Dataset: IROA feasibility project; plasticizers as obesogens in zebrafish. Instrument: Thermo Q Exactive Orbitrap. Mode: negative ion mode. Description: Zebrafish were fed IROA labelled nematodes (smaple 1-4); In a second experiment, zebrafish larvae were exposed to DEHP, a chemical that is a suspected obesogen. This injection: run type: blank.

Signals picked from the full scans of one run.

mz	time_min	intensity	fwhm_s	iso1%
168.030	10.56	1.6e5	8	8
242.176	10.58	4.9e4	2	15
449.277	10.60	5.6e4	2	24
225.150	10.64	7.9e4	2	16
329.233	10.96	3.4e5	2	20
329.233	11.08	3.2e5	2	20
239.059	11.16	1.5e5	3	-
213.015	11.20	6.0e5	7	8
169.087	11.21	1.5e5	3	11
329.233	11.67	2.8e5	4	18
309.170	12.02	5.8e4	2	17
293.175	12.12	6.3e5	3	19
361.163	12.12	6.4e4	3	21
309.170	12.18	1.5e5	3	19
207.139	12.21	4.4e4	3	-
412.967	12.22	2.2e5	3	9
368.976	12.22	1.5e5	3	9
265.147	12.51	7.6e4	3	15
309.170	12.51	5.8e4	2	18
191.108	12.58	6.4e4	3	15
239.129	12.61	1.2e5	3	15
311.186	12.68	1.2e5	2	19
293.175	12.77	1.6e6	2	19
361.163	12.77	1.6e5	2	21
315.255	12.79	8.3e4	2	21
313.079	12.80	1.8e5	3	26
214.051	12.90	1.2e5	3	15
315.255	12.97	4.1e5	3	21
295.156	13.00	4.8e4	2	19
293.175	13.14	1.4e5	3	21
277.180	13.25	2.2e5	2	20
194.082	13.31	1.4e5	3	11
277.145	13.55	1.7e5	3	21
165.041	13.91	1.8e5	3	-
221.154	13.98	1.6e5	3	15
233.155	14.21	1.5e5	3	17
239.069	14.32	1.2e5	3	11
299.260	14.46	1.1e5	3	21
299.260	14.59	8.4e4	3	19
239.059	14.82	2.9e5	3	-
165.041	14.82	7.4e4	3	-
240.059	14.82	4.8e4	3	-
223.028	14.82	4.1e4	3	-
826.557	14.84	1.9e5	149	-
827.561	15.17	9.9e4	141	-
250.144	15.25	9.0e4	3	14
92.025	15.45	4.6e4	5	-
92.025	15.67	4.9e4	16	-
239.059	15.68	2.8e5	3	-
313.079	15.68	1.4e5	3	27
240.059	15.68	5.1e4	3	-
852.579	15.70	4.7e4	131	53
92.025	16.20	4.8e4	9	-
533.182	16.23	1.0e5	5	-
107.036	16.30	4.8e4	14	4
92.025	16.31	4.2e4	10	-
92.025	16.46	4.3e4	4	-
106.041	16.49	3.7e5	4	6
83.024	16.50	6.4e4	25	-
316.947	16.52	6.6e4	225	-
384.936	16.54	4.2e4	226	-
134.866	16.56	3.1e5	2	-
132.868	16.56	3.1e5	3	-
136.862	16.56	1.3e5	2	-
146.939	16.56	9.1e4	7	-
190.929	16.57	1.2e5	7	5
92.025	16.67	4.7e4	13	-
313.079	16.69	2.2e5	3	25
165.041	16.69	1.3e5	4	-
655.161	16.69	5.4e4	3	48
146.966	16.74	7.7e4	235	-
92.025	16.82	6.3e4	9	-
180.973	16.88	8.9e4	92	-
119.947	16.88	4.7e4	146	-
102.956	16.90	1.1e5	126	-
129.976	16.92	1.2e5	41	-
92.025	16.94	7.0e4	3	-
135.971	16.94	1.1e5	69	-
112.985	16.95	1.6e6	626	2
248.961	16.96	9.8e4	256	-
766.542	16.97	4.1e4	11	-
828.577	16.99	8.4e4	23	50
803.562	17.01	2.3e5	15	29
110.036	17.02	1.0e6	2	5
170.047	17.02	4.5e5	2	-
147.031	17.02	4.4e5	2	-
120.057	17.02	4.2e5	2	-
156.032	17.02	4.1e5	3	4
172.063	17.02	3.7e5	2	-
124.015	17.02	2.9e5	2	-
149.046	17.02	2.9e5	2	-
123.031	17.02	2.4e5	2	-
135.031	17.02	2.1e5	2	-
184.063	17.02	1.9e5	3	-
146.047	17.02	1.8e5	2	4
174.042	17.02	1.6e5	2	-
124.051	17.02	1.6e5	2	-
108.056	17.02	1.5e5	2	-
133.015	17.02	1.4e5	2	-
158.060	17.02	1.4e5	3	-
136.052	17.02	1.2e5	2	-
160.063	17.02	1.2e5	2	-
159.055	17.02	1.2e5	2	-
157.040	17.02	8.0e4	3	-
163.063	17.02	7.8e4	2	-
146.023	17.02	7.6e4	2	-
188.058	17.02	7.5e4	2	-
162.043	17.02	6.3e4	2	-
186.078	17.02	6.0e4	2	-
171.044	17.02	5.7e4	3	-
186.042	17.02	5.6e4	2	-
135.068	17.02	5.4e4	2	-
136.015	17.02	5.4e4	2	-
123.044	17.02	5.2e4	2	-
176.058	17.02	5.1e4	2	-
84.022	17.02	4.9e4	1	-
175.062	17.02	4.4e4	3	-
146.060	17.02	4.3e4	2	-
126.031	17.02	4.2e4	2	-
184.050	17.02	4.1e4	2	-
131.036	17.03	6.0e6	2	6
117.021	17.03	2.6e6	3	5
122.036	17.03	1.5e6	2	5
120.020	17.03	1.2e6	3	-
130.028	17.03	1.0e6	3	-
107.036	17.03	9.0e5	2	5
133.052	17.03	8.6e5	2	6
145.052	17.03	8.5e5	3	6
119.049	17.03	7.9e5	3	-
108.020	17.03	6.5e5	3	-
134.036	17.03	4.8e5	3	-
158.047	17.03	4.7e5	2	-
119.036	17.03	3.9e5	3	5
120.044	17.03	3.5e5	2	6
132.020	17.03	3.5e5	3	-
132.056	17.03	2.8e5	3	-
102.009	17.03	2.4e5	4	-
161.047	17.03	2.2e5	2	-
107.012	17.03	2.0e5	3	-
121.052	17.03	2.0e5	2	-
88.006	17.03	1.9e5	1	-
132.044	17.03	1.8e5	2	-
159.031	17.03	1.8e5	3	-
134.059	17.03	1.7e5	2	-
132.032	17.03	1.7e5	4	-
93.020	17.03	1.2e5	3	-
145.016	17.03	1.2e5	3	-
197.058	17.03	1.2e5	3	-
133.028	17.03	1.1e5	3	-
80.025	17.03	1.1e5	4	-
173.047	17.03	9.7e4	3	-
160.039	17.03	9.5e4	3	-
183.043	17.03	9.1e4	2	-
82.040	17.03	8.3e4	2	-
98.036	17.03	8.3e4	2	-
171.068	17.03	8.1e4	4	-
148.051	17.03	7.7e4	3	-
171.056	17.03	7.6e4	2	-
155.024	17.03	6.8e4	3	-
148.040	17.03	6.5e4	2	-
185.058	17.03	6.3e4	2	-
138.031	17.03	5.2e4	2	-
211.074	17.03	5.2e4	2	-
199.073	17.03	4.9e4	2	-
195.042	17.03	4.5e4	3	-
96.009	17.03	4.4e4	4	-
83.025	17.03	9.1e6	2	3
92.025	17.03	4.4e6	3	4
90.009	17.03	4.3e6	4	4
106.041	17.03	3.5e6	2	5
105.033	17.03	9.3e5	4	-
143.036	17.03	7.0e5	3	4
93.009	17.03	5.5e5	4	5
99.019	17.03	4.9e5	2	-
82.017	17.03	4.5e5	2	-
80.001	17.03	4.3e5	4	-
95.025	17.03	3.7e5	3	5
142.016	17.03	2.8e5	3	-
79.017	17.03	2.4e5	5	-
93.033	17.03	2.1e5	4	6
159.067	17.03	2.1e5	3	9
144.032	17.03	1.7e5	3	-
104.013	17.03	1.6e5	4	-
147.068	17.03	1.6e5	2	-
109.028	17.03	1.5e5	2	-
96.032	17.03	1.5e5	4	-
182.047	17.03	1.4e5	3	-
168.032	17.03	1.4e5	4	-
94.004	17.03	1.3e5	3	-
169.039	17.03	1.3e5	3	-
150.031	17.03	1.2e5	3	-
129.021	17.03	1.1e5	4	-
94.041	17.03	9.6e4	4	-
156.044	17.03	9.5e4	4	-
183.055	17.03	9.2e4	3	-
97.040	17.03	8.4e4	3	-
174.079	17.03	5.7e4	2	-
209.058	17.03	4.6e4	3	-
135.044	17.03	7.3e4	3	-
144.044	17.04	7.3e5	3	-
157.051	17.04	5.3e5	3	-
97.004	17.04	1.4e5	4	-
118.041	17.04	1.5e6	4	6
104.025	17.04	6.7e5	4	-
121.028	17.04	5.7e5	4	-
111.020	17.04	1.2e5	4	-
98.012	17.04	4.3e4	3	-
77.014	17.05	5.6e4	4	-
116.025	17.05	3.9e6	4	6
130.041	17.05	1.2e6	4	6
141.021	17.05	7.8e5	4	5
91.030	17.05	6.7e5	4	-
129.033	17.05	6.5e5	3	8
155.036	17.05	5.6e5	4	4
118.005	17.05	4.4e5	3	6
119.025	17.05	4.1e5	4	-
142.041	17.05	3.6e5	3	-
128.013	17.05	3.4e5	4	7
107.025	17.05	2.9e5	4	7
142.028	17.05	2.1e5	3	-
167.036	17.05	1.8e5	3	-
121.004	17.05	1.5e5	3	5
144.056	17.05	1.4e5	4	-
123.020	17.05	1.4e5	4	-
131.013	17.05	1.3e5	4	-
158.037	17.05	1.2e5	4	-
117.009	17.05	1.0e5	3	-
126.010	17.05	8.7e4	3	-
166.016	17.05	8.6e4	3	-
120.032	17.05	8.1e4	4	-
125.035	17.05	7.2e4	4	-
194.047	17.05	6.5e4	3	-
180.032	17.05	6.5e4	3	-
171.032	17.05	5.9e4	4	-
133.041	17.05	5.6e4	4	-
112.006	17.05	4.7e4	3	-
185.047	17.05	4.3e4	3	-
170.036	17.05	4.2e4	4	-
183.067	17.05	4.1e4	2	-
89.014	17.06	2.0e6	4	-
103.017	17.06	7.9e5	4	5
114.010	17.06	5.6e5	3	14
117.033	17.06	4.7e5	4	-
115.030	17.06	4.6e5	3	-
128.025	17.06	4.5e5	3	8
140.025	17.06	4.1e5	3	-
79.029	17.06	3.6e5	5	-
127.017	17.06	2.8e5	2	6
113.014	17.06	2.4e5	3	8
124.028	17.06	2.4e5	4	7
154.029	17.06	2.3e5	3	-
106.017	17.06	1.9e5	4	5
169.052	17.06	1.9e5	3	-
144.020	17.06	1.7e5	4	4
102.022	17.06	1.6e5	3	-
168.044	17.06	1.6e5	3	-
146.036	17.06	1.3e5	4	-
109.004	17.06	1.1e5	4	-
154.041	17.06	1.1e5	3	-
143.049	17.06	1.1e5	3	-
165.020	17.06	1.0e5	2	-
117.046	17.06	1.0e5	4	-
145.028	17.06	1.0e5	3	-
181.052	17.06	1.0e5	3	-
131.026	17.06	8.2e4	2	-
156.057	17.06	7.8e4	3	-
105.046	17.06	7.6e4	4	-
140.013	17.06	7.6e4	3	-
196.063	17.06	6.9e4	4	-
89.998	17.06	6.5e4	4	-
138.010	17.06	6.4e4	2	-
153.033	17.06	5.9e4	3	-
166.041	17.06	5.5e4	2	-
153.020	17.06	5.4e4	3	-
135.020	17.06	5.2e4	2	-
147.020	17.06	5.0e4	3	-
179.036	17.06	4.9e4	3	-
152.025	17.06	4.3e4	3	-
78.022	17.06	1.8e5	5	-
88.006	17.07	3.3e5	4	-
90.017	17.07	8.6e4	3	-
85.004	17.08	9.0e4	4	-
87.020	17.08	4.9e4	4	-
90.009	17.20	5.4e4	1	-
